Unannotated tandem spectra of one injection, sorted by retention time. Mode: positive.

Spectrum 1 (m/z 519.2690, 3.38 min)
137.0338;11, 221.0620;5, 225.0930;6, 231.1207;6, 255.1406;5, 259.0705;6, 264.1440;7, 271.1164;100, 272.1218;12, 277.0816;6, 289.1281;12, 291.1414;10, 516.2716;5, 517.2932;8

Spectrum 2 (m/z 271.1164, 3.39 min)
105.0410;56, 119.0570;35, 127.0065;56, 145.0784;53, 157.0779;52, 159.0936;50, 173.1110;54, 196.0545;59, 197.0520;42, 203.1247;42, 211.0775;49, 224.0872;43, 269.1517;39, 271.1155;100

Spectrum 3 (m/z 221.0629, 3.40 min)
107.0204;48, 119.0220;7, 135.0191;39, 147.0203;19, 162.0462;8, 163.0164;100, 164.0199;8, 178.0412;77, 178.1382;13, 179.0442;7, 191.0141;100, 192.0172;8, 206.0384;72, 221.0636;11

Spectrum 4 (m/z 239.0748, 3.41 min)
107.0203;14, 135.0186;16, 138.0423;8, 147.0200;7, 150.0435;7, 163.0164;53, 167.0478;10, 178.0412;59, 179.0452;7, 191.0140;79, 192.0173;8, 206.0385;100, 207.0419;11, 221.0632;25

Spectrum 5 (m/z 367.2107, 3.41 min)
107.0571;34, 133.0759;32, 145.0765;37, 147.0568;44, 171.0932;31, 231.1206;100, 269.1768;62, 277.1289;54, 285.1713;31, 315.1830;70, 333.1960;35, 349.2389;33, 365.1817;45, 365.2350;42

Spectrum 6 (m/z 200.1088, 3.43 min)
67.0204;46, 72.0106;26, 79.0217;37, 80.0170;36, 81.0375;47, 82.0334;31, 91.0235;100, 93.0385;28, 94.0354;57, 95.0557;51, 106.0366;39, 108.0521;28, 109.0730;27, 182.0764;24

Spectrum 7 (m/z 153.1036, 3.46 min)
69.0356;60, 79.0211;67, 81.0378;55, 91.0234;100, 93.0391;91, 95.0187;51, 95.0563;40, 97.0347;54, 105.0165;38, 107.0568;87, 109.0723;42, 111.0397;54, 135.0910;46, 153.1048;36

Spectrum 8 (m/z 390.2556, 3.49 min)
151.0150;3, 172.0546;2, 194.0744;2, 229.0787;2, 314.0814;15, 315.0841;3, 342.0770;46, 343.0797;9, 360.0866;4, 370.0721;2, 373.1920;3, 388.0865;3, 388.2430;3, 390.2563;100

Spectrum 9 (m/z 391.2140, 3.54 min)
145.0412;20, 160.0544;38, 172.0537;100, 173.0598;17, 186.0350;41, 190.0658;32, 200.0507;46, 228.0478;22, 232.0816;26, 259.0932;19, 260.0778;50, 269.1753;19, 389.1847;78, 389.2423;57

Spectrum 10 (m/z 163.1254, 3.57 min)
77.0058;22, 79.0216;74, 81.0378;56, 91.0232;100, 93.0415;13, 95.0554;28, 105.0148;9, 105.0404;42, 107.0567;98, 108.0604;10, 117.0431;8, 119.0333;13, 119.0582;11, 148.0518;9

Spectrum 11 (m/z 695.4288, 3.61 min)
86.0652;7, 227.0854;8, 231.0802;8, 272.1875;21, 273.1905;6, 282.1727;17, 328.1806;100, 329.1845;24, 338.1625;7, 343.1754;6, 345.2075;58, 346.2093;18, 373.1886;6, 375.2020;6

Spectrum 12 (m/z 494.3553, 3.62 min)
95.0300;15, 113.0428;35, 121.0739;3, 279.1568;11, 283.1563;3, 389.2719;4, 391.2878;100, 392.2907;25, 393.2940;3, 450.3634;81, 451.3673;20, 452.3694;3

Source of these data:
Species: Asterophora lycoperdoides
Instrument: impact HD
Extract: methanol
Setting: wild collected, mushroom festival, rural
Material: mushroom fruiting body tissue
Study: Mount Pisgah Mushrooms 2019 Samples
Keywords: Mushrooms, Mount Pisgah
